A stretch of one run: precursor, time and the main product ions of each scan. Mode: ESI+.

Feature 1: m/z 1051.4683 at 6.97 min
248.987 3
305.071 3
359.900 4
366.122 4
369.225 3
456.285 3
532.733 4
536.083 3
537.263 3
537.328 4
537.392 100
537.486 3
538.395 30
539.255 3
539.396 11
540.389 4
541.154 3
880.857 3

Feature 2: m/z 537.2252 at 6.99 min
203.117 70
212.765 74
219.111 72
221.030 91
230.927 85
245.121 79
284.825 66
286.339 60
303.134 60
308.844 81
333.864 66
372.352 74
375.828 60
405.211 83
439.734 64
450.251 62
509.832 91
534.333 100

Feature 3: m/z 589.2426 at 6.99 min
120.978 85
143.135 83
144.081 98
173.071 81
227.981 74
231.935 85
301.207 100
337.112 72
353.854 79
374.679 79
378.085 81
399.247 81
407.068 77
468.818 98
471.818 98
500.278 83
579.249 72
587.401 94

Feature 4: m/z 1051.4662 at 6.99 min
130.995 3
226.946 2
353.075 2
379.072 3
414.940 2
447.725 3
502.136 2
506.593 3
507.897 3
532.614 2
536.405 2
537.318 3
537.391 100
537.498 3
538.395 31
539.390 11
540.377 3
733.307 2

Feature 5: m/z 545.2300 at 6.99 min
154.097 100
163.148 64
169.791 85
193.045 57
209.048 64
282.184 70
349.178 60
350.179 60
355.349 66
370.917 75
416.007 66
433.218 87
445.445 83
487.830 75
490.158 77
493.513 58
508.211 55
519.771 68

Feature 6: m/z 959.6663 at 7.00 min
158.965 89
243.931 52
282.084 51
298.914 46
319.931 39
337.104 40
352.354 40
357.163 40
414.263 48
431.088 41
465.201 39
466.227 40
509.235 41
537.381 100
759.844 41
806.921 43
825.652 53
888.007 50

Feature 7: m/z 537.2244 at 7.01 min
129.053 76
133.086 67
142.942 65
146.970 71
177.111 87
195.069 62
203.128 63
219.769 62
220.930 62
247.924 57
269.094 70
315.006 63
369.203 100
375.207 65
404.975 63
496.533 59
499.402 67
535.341 70

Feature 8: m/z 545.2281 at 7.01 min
129.991 74
184.897 82
202.938 61
203.227 74
277.135 70
281.209 77
283.275 64
311.286 59
343.187 79
403.250 66
428.068 100
432.829 61
452.835 52
457.889 67
531.104 59
532.081 82
536.263 54
543.393 57

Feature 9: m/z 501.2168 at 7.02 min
138.059 100
184.884 92
185.122 81
203.088 98
231.081 83
233.037 90
240.978 71
259.055 94
288.150 69
289.131 85
357.284 85
379.270 100
440.148 75
454.535 71
459.270 88
460.935 65
471.321 62
498.864 65

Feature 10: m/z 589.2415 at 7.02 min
185.884 95
203.057 72
235.825 64
250.144 62
252.868 76
265.962 55
320.241 69
347.410 76
353.274 69
371.158 53
411.360 53
441.338 62
472.795 100
482.246 69
494.699 52
512.771 59
528.365 60
555.363 48

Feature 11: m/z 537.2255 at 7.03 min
121.101 100
129.993 88
180.010 53
195.058 59
207.013 56
219.109 91
263.127 75
313.193 67
323.108 70
353.892 53
392.709 53
407.241 56
417.791 62
480.757 77
481.783 61
504.316 77
508.768 72
532.991 59

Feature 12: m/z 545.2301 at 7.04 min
123.124 92
169.107 82
193.061 63
208.953 63
209.037 86
245.037 75
252.764 96
269.871 51
349.182 73
359.270 49
391.094 55
403.822 80
457.349 67
469.374 100
539.596 29
542.364 55

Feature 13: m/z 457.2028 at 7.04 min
114.060 52
175.033 59
233.055 54
261.129 78
261.711 41
271.178 51
309.239 70
311.294 24
313.189 40
314.212 43
316.346 32
339.338 57
349.242 60
363.029 51
371.178 49
394.873 64
413.296 100
455.300 57

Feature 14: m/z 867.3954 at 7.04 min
298.237 7
315.826 7
322.879 8
355.276 7
357.145 8
362.942 9
373.125 10
383.936 9
390.987 7
397.274 7
402.883 8
417.299 9
467.354 8
537.393 100
537.467 8
538.227 8
538.396 38
539.389 13

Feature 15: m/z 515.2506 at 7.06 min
105.003 34
115.021 100
133.038 39
135.028 37
143.019 95
146.938 30
175.175 43
184.898 33
190.160 26
194.980 44
221.137 33
229.194 34
243.075 30
267.135 31
372.160 14
409.292 37
511.830 14
512.321 53

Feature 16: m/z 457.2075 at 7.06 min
124.111 17
125.058 57
147.990 53
170.092 53
184.884 45
188.881 30
232.254 62
240.988 50
243.081 57
261.130 100
302.158 25
314.194 45
320.747 75
375.288 53
404.718 72
447.018 47

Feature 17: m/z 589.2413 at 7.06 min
150.973 62
172.067 100
227.141 69
234.998 100
252.875 56
278.987 66
281.296 82
314.007 57
352.799 56
412.370 69
414.762 74
504.342 67
523.504 52
563.224 57
581.445 52
582.919 74
585.888 71
587.498 66

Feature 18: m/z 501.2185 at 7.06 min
147.040 67
156.073 49
158.958 75
167.069 84
171.059 61
184.888 67
220.105 65
253.882 71
279.054 57
282.281 84
359.900 49
362.119 25
373.082 67
397.166 55
451.075 100
471.481 86
497.132 53

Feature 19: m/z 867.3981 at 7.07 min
97.066 12
107.966 11
158.960 15
226.947 11
256.254 10
280.215 17
285.245 13
318.349 15
427.200 12
470.746 13
507.812 11
536.857 10
537.388 100
538.389 37
539.364 13
541.391 12
662.768 12
789.038 10

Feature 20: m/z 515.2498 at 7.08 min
105.004 36
105.039 30
115.020 37
117.083 55
123.943 24
128.956 44
133.031 27
143.016 100
146.013 29
173.079 37
203.128 43
241.043 26
249.037 30
313.154 35
314.042 26
443.356 22
479.248 30
513.384 27

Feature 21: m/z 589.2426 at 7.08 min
165.093 74
184.892 79
185.886 60
295.798 72
305.718 38
335.196 62
346.780 74
358.918 57
365.106 92
379.022 66
385.176 83
398.862 83
418.206 47
504.338 70
506.028 100
507.296 64
587.515 68
587.584 47

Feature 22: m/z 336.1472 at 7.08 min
109.103 10
110.096 12
150.091 28
151.098 11
152.101 11
182.118 15
191.877 10
194.076 22
194.097 11
195.084 43
200.090 12
206.052 12
208.094 10
223.981 10
224.128 100
225.129 23
263.178 12
305.206 11

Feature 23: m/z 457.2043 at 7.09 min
113.016 73
129.993 91
141.141 80
158.963 62
169.019 22
184.881 100
197.072 58
270.915 100
280.052 64
295.155 58
295.189 11
311.286 76
411.311 73
411.905 98
413.320 56
419.232 62
455.201 60
455.269 89

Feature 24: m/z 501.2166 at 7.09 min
158.956 57
184.885 66
219.226 84
232.955 74
252.881 66
260.842 60
281.002 60
299.896 86
320.305 57
343.135 43
380.107 57
385.188 76
387.089 41
392.732 59
463.183 100
471.381 93
472.864 72
499.144 79

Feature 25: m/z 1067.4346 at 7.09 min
118.994 30
299.035 36
313.183 32
354.891 33
371.143 34
437.188 33
442.861 41
493.186 31
517.836 34
537.402 58
552.127 30
553.243 49
553.369 100
554.363 31
554.370 46
554.420 30
555.285 36
555.373 31

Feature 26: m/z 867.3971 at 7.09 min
162.018 25
227.942 23
267.867 24
350.276 24
357.154 33
373.824 23
382.778 22
395.138 22
447.864 25
501.374 30
503.404 32
533.919 23
537.393 100
538.401 54
539.389 47
605.350 25
660.429 22
676.690 29

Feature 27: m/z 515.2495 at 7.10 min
105.001 18
115.019 23
121.092 22
133.033 26
143.017 100
145.008 38
153.051 22
161.026 23
200.014 20
212.127 28
226.964 17
228.983 18
250.172 27
283.088 22
301.172 22
319.180 25
369.148 21
513.416 19

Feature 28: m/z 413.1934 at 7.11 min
156.991 76
167.040 100
168.055 16
193.166 31
227.957 64
241.134 35
246.112 47
279.220 65
300.027 75
336.721 60
341.099 60
371.158 60
371.868 22
372.214 33
400.377 29

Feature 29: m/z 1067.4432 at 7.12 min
226.949 14
337.865 11
347.262 10
368.880 9
372.179 9
449.128 10
470.841 10
508.709 9
533.091 8
537.398 29
538.397 8
539.391 8
551.407 11
553.253 100
553.365 28
553.591 10
554.260 40
555.259 11

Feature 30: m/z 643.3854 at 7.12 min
119.005 39
119.995 46
121.016 100
129.984 40
130.152 36
137.007 82
171.015 59
214.974 45
278.160 40
306.891 45
309.848 46
317.114 43
357.141 38
360.239 46
371.178 37
391.300 53
600.380 45
641.307 47

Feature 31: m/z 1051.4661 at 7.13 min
537.393 100
538.398 36
539.394 16
540.400 3

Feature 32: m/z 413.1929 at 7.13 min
123.124 70
137.134 66
166.110 47
259.007 100
277.991 66
287.785 64
301.073 60
310.318 55
343.124 51
344.131 57
373.209 43
378.391 36
396.112 68
396.429 75

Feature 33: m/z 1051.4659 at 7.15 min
537.394 100
538.396 30
539.396 15
540.397 2

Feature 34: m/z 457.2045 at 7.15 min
134.066 82
142.942 83
145.048 100
190.919 58
227.186 83
249.789 57
283.085 45
324.114 58
327.321 45
337.942 57
353.169 83
362.347 55
413.733 65
415.257 68
434.728 75
436.277 47
441.302 70
455.321 73

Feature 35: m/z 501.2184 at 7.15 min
124.982 100
158.121 76
161.014 65
217.256 64
252.872 67
258.809 67
269.048 62
322.793 49
326.843 67
367.125 71
388.120 48
412.304 46
463.199 68
468.327 76
479.009 65
488.402 59
497.869 52
499.378 52

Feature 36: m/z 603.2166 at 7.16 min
120.994 39
137.050 34
151.970 27
179.006 30
184.887 27
194.994 29
195.021 27
215.003 27
246.194 36
263.899 30
265.959 27
283.101 42
331.131 30
386.185 41
447.279 30
512.303 35
537.397 100
601.381 31

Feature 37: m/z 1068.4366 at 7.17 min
208.949 7
226.952 7
313.179 23
320.865 6
358.195 8
419.177 14
420.184 6
444.946 7
537.393 24
538.399 11
539.399 6
551.412 9
552.413 6
553.255 100
553.373 10
554.261 37
555.262 28
556.284 6

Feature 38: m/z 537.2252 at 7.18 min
109.007 94
184.895 96
185.889 96
200.865 71
235.944 69
244.840 75
255.225 83
273.710 85
313.136 100
325.882 81
356.408 79
367.696 81
400.306 87
424.788 81
443.167 65
448.390 65
453.932 88
534.659 65

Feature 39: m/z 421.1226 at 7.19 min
113.128 39
125.060 49
127.075 46
135.003 56
153.054 52
153.076 51
154.058 40
155.075 37
171.066 100
238.104 41
250.106 46
269.090 49
272.148 37
305.168 34
319.244 40
361.226 42
362.248 41
419.256 36

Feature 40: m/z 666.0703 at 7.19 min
100.107 36
104.982 30
151.098 34
191.028 27
212.088 52
228.839 40
234.193 38
238.097 100
260.897 39
283.264 47
284.284 30
311.296 28
362.127 28
373.312 29
391.317 33
398.917 30
538.380 27
544.316 28

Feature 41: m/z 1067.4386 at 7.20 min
132.995 27
158.961 29
265.962 28
344.179 36
381.957 28
413.271 31
487.676 29
515.465 39
537.386 65
538.397 32
552.398 29
553.268 51
553.369 100
554.263 36
554.378 41
555.386 34
690.745 27
823.640 29

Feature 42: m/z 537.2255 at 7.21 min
184.889 69
186.117 64
198.805 53
247.814 54
252.881 60
281.696 49
311.244 51
369.206 100
370.231 64
371.228 67
371.952 49
444.857 57
471.221 63
477.193 54
517.201 64
533.836 61
534.765 59
535.328 50

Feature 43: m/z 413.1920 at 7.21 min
115.959 100
196.054 81
235.871 60
292.218 32
324.325 66
371.162 66
393.277 57

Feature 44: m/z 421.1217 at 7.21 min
106.004 8
135.042 36
153.052 100
170.195 36
171.069 38
203.060 32
227.132 28
228.138 23
271.180 35
283.262 25
309.225 43

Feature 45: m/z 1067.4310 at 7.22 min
218.917 16
226.958 17
288.755 19
307.858 17
381.338 17
418.161 18
438.199 16
537.390 22
538.388 16
543.629 17
551.428 45
553.256 36
553.369 100
554.247 22
554.294 28
555.366 32
556.179 17
641.060 17

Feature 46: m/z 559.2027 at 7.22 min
107.972 92
135.003 59
216.992 52
218.917 67
226.955 89
312.302 58
371.162 45
377.995 55
402.267 48
414.494 52
422.241 67
433.774 50
510.120 100
513.350 55
528.309 59
544.799 73
557.400 72
557.447 58

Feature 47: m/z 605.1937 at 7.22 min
132.989 34
137.092 29
158.963 31
171.916 36
173.931 30
182.007 30
184.892 34
220.992 38
228.998 31
369.205 31
441.288 37
448.938 30
537.389 100
539.385 34
543.388 33
600.619 42
602.474 48
603.397 69

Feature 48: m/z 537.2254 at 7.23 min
165.198 44
184.887 43
197.011 60
199.092 42
228.147 36
231.160 44
280.925 60
300.993 43
319.707 47
321.657 43
352.821 46
369.204 100
370.220 44
377.137 40
420.415 66
455.813 42
529.577 38
535.324 57

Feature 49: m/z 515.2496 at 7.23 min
104.997 12
106.994 14
115.021 47
132.925 17
133.035 12
143.016 100
144.018 27
161.030 15
163.077 14
164.080 14
179.029 10
262.023 11
265.959 12
382.004 13
491.234 11
512.496 14
512.807 15
513.623 16

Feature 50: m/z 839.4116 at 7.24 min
142.968 42
194.924 45
230.153 30
309.197 28
325.268 91
326.268 34
327.905 34
380.771 30
420.880 35
473.834 33
536.991 33
537.396 100
538.075 31
538.396 46
539.392 56
586.861 31
643.577 39
837.542 54

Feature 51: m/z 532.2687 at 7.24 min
104.995 19
107.046 16
143.016 100
144.022 21
145.008 25
167.068 31
184.887 20
187.020 20
198.977 26
319.849 18
334.191 26
347.362 21
348.788 19
411.444 21
444.283 16
482.373 17
504.597 23
529.392 28

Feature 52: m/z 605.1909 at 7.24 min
135.001 18
137.106 26
180.981 32
185.071 28
186.886 18
198.012 19
219.108 28
230.990 18
237.138 29
254.926 22
389.246 21
428.451 25
494.221 17
537.345 24
537.387 100
538.394 32
539.383 18
603.404 94

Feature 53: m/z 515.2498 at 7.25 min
104.999 21
111.124 11
115.022 9
116.030 14
133.031 9
142.940 7
143.016 100
145.010 9
161.026 11
164.020 9
179.008 9
184.889 8
196.073 8
265.972 11
278.851 10
321.004 12
329.204 7
513.398 8

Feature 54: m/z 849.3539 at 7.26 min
143.013 9
144.027 7
214.936 8
224.882 7
333.210 8
334.161 14
335.220 7
335.295 6
358.821 6
364.992 8
392.772 8
481.194 7
518.461 7
536.028 6
537.395 100
538.398 38
539.395 11
585.671 6

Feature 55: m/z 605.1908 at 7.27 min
129.048 31
210.995 42
216.020 38
246.875 43
274.109 49
279.200 42
406.835 38
532.325 33
537.388 91
537.430 46
537.545 41
538.210 54
538.378 62
538.414 61
539.398 40
561.407 30
571.848 39
603.412 100

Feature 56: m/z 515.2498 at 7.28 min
97.119 7
105.006 17
106.007 7
115.021 47
116.023 7
117.014 6
126.061 9
134.119 7
143.017 100
144.020 13
161.024 9
176.067 7
179.034 7
354.019 6
378.139 8
393.084 7
449.361 8
470.902 8

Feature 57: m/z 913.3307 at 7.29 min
123.943 5
184.876 5
233.046 6
243.938 5
261.959 5
287.968 5
317.778 5
341.181 5
397.286 5
399.209 100
400.214 21
400.824 5
401.204 17
402.195 6
457.830 6
530.375 5
537.397 13
652.624 6

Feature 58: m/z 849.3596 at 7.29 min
217.104 28
218.038 39
221.973 28
265.969 28
309.100 24
331.135 28
334.155 36
353.918 25
369.206 25
537.396 100
538.398 45
539.420 30
540.378 27
543.370 32
573.158 28
605.370 32
779.535 25
782.522 32

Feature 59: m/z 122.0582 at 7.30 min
104.199 35
106.065 100
107.072 33
112.798 8

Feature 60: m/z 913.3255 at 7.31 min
226.952 22
234.226 19
242.851 16
265.009 22
270.954 19
396.235 19
397.313 16
399.213 100
400.219 32
401.087 16
401.200 31
445.971 16
520.647 17
537.382 53
787.663 23
824.800 19
910.796 16
911.648 19

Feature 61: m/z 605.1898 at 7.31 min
135.001 22
196.988 25
228.995 20
230.996 20
279.153 21
282.693 24
384.954 20
397.829 29
399.271 20
403.138 24
404.390 23
411.130 31
441.292 23
500.514 21
537.392 100
539.405 38
556.616 29
603.371 32

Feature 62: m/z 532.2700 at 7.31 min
104.995 43
115.007 43
116.019 43
143.017 100
145.012 48
146.018 51
151.088 45
184.887 46
185.111 65
200.231 47
215.792 48
219.114 43
238.107 55
260.145 49
298.901 46
369.198 47
384.333 44
530.398 57

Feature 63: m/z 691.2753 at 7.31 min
173.077 47
174.084 43
183.932 47
193.867 49
195.096 56
264.206 46
265.965 57
350.869 53
427.134 54
440.782 47
467.677 63
491.252 44
535.392 44
537.385 100
537.419 45
539.369 44
638.986 54
675.847 47

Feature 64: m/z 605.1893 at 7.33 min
186.112 16
196.980 14
231.987 23
243.121 14
262.055 14
293.124 15
329.098 14
336.662 15
534.830 14
537.391 100
537.470 14
538.292 16
538.393 29
539.382 23
546.371 15
602.391 14
603.302 20
603.454 45

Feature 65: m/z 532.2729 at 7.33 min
115.018 22
133.032 32
143.016 100
144.022 29
165.068 19
175.035 26
184.881 27
211.050 24
233.909 32
252.872 22
273.052 23
283.031 21
308.889 22
347.221 23
358.161 22
472.475 21
484.368 28
529.393 20

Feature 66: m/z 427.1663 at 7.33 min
155.080 94
162.901 100
184.895 61
215.953 10
256.301 63
286.153 69
286.729 10
311.290 69
364.425 10
381.206 78
383.163 71
417.014 69
425.494 59

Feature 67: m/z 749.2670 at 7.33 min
129.986 72
146.938 70
188.946 70
246.087 78
261.000 82
306.839 92
321.125 72
368.357 100
448.298 68
465.896 94
490.749 92
537.390 72
538.423 74
538.768 80
567.112 98
630.391 78
703.690 80
715.470 82

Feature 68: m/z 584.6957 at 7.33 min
162.132 88
175.033 84
177.085 77
177.114 54
184.897 63
192.100 49
216.989 56
255.254 68
283.252 100
309.137 77
352.137 54
421.247 54
451.785 93
463.134 95
501.378 60
513.618 77
581.361 63
582.337 96

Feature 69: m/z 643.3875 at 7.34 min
121.011 36
122.015 35
153.002 35
155.022 37
170.107 40
184.886 47
216.922 40
257.238 36
261.128 47
267.102 36
357.412 44
391.307 36
537.408 56
538.417 37
561.393 41
640.406 42
641.344 43
641.423 100

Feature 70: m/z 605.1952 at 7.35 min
101.984 15
251.039 15
283.272 16
287.336 21
294.950 19
295.210 19
347.095 16
378.832 14
414.028 15
502.239 18
537.335 20
537.392 100
538.390 40
539.407 16
602.454 16
602.831 17
603.321 28
603.442 99

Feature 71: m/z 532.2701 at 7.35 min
105.004 25
115.018 18
135.001 24
143.013 100
144.015 70
145.898 8
162.937 14
174.917 32
184.889 23
195.052 29
209.013 20
212.022 24
227.021 25
242.848 29
307.963 15
368.273 16
529.829 21
530.377 25

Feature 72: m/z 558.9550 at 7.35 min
174.126 68
184.900 69
207.038 46
225.035 46
262.007 49
284.295 75
286.999 52
299.049 42
300.024 48
305.168 65
320.811 71
357.160 35
433.513 100
514.241 49
542.391 40
556.983 35
557.360 54
557.429 48

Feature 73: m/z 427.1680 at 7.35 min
121.123 23
128.071 55
147.049 53
158.963 50
237.095 22
309.274 65
311.290 100
419.224 47
425.466 72

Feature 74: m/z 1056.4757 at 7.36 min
537.394 93
538.396 100
539.396 37
540.394 9
541.398 2

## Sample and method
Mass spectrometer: maXis
Run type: standard
Material: natural product library compound MLS001158477
Method: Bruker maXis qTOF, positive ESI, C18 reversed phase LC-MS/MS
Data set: NIH Natural Products Library
